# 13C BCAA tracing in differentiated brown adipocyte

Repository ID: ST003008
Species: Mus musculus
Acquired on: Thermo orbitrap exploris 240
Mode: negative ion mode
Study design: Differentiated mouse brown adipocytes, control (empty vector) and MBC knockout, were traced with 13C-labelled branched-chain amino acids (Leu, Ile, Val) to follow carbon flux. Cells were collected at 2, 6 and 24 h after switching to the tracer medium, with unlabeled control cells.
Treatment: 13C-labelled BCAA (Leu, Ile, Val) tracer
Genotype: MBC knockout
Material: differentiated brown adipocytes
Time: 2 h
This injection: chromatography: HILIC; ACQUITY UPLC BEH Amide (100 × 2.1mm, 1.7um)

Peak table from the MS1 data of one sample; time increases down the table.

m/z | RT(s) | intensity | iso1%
161.0455 | 391 | 4.1e5 | -
286.9738 | 391 | 3.4e5 | -
204.9706 | 391 | 3.0e5 | -
516.9516 | 391 | 2.7e5 | -
158.0434 | 391 | 2.4e5 | -
202.0334 | 391 | 1.6e5 | -
622.9161 | 391 | 1.3e5 | -
638.9475 | 391 | 1.1e5 | -
548.9288 | 391 | 1.1e5 | -
487.9306 | 391 | 9.8e4 | -
474.9411 | 391 | 7.2e4 | -
728.8802 | 391 | 6.5e4 | -
434.9485 | 392 | 2.3e5 | -
521.1018 | 392 | 1.4e5 | -
270.9425 | 392 | 1.0e5 | -
556.9443 | 392 | 9.7e4 | -
220.1190 | 392 | 9.5e4 | -
646.8774 | 392 | 7.2e4 | -
507.9267 | 392 | 6.3e4 | -
194.9058 | 392 | 2.6e5 | -
101.9809 | 392 | 1.2e5 | -
165.0193 | 393 | 5.8e5 | 10
286.0604 | 393 | 1.7e5 | -
141.0142 | 394 | 1.3e5 | -
238.0933 | 394 | 6.1e4 | -
265.0831 | 395 | 2.0e5 | -
352.9450 | 395 | 1.6e5 | -
172.9579 | 397 | 8.8e5 | -
194.9059 | 397 | 5.4e5 | -
156.0279 | 397 | 3.1e5 | -
309.0400 | 397 | 2.3e5 | -
292.0163 | 397 | 2.2e5 | -
521.1019 | 397 | 1.7e5 | -
232.9791 | 397 | 1.4e5 | -
193.0354 | 397 | 1.3e5 | -
154.9474 | 397 | 1.2e5 | -
75.0281 | 397 | 9.5e4 | -
236.9530 | 397 | 9.3e4 | -
173.9574 | 397 | 9.1e4 | -
150.0421 | 397 | 9.1e4 | -
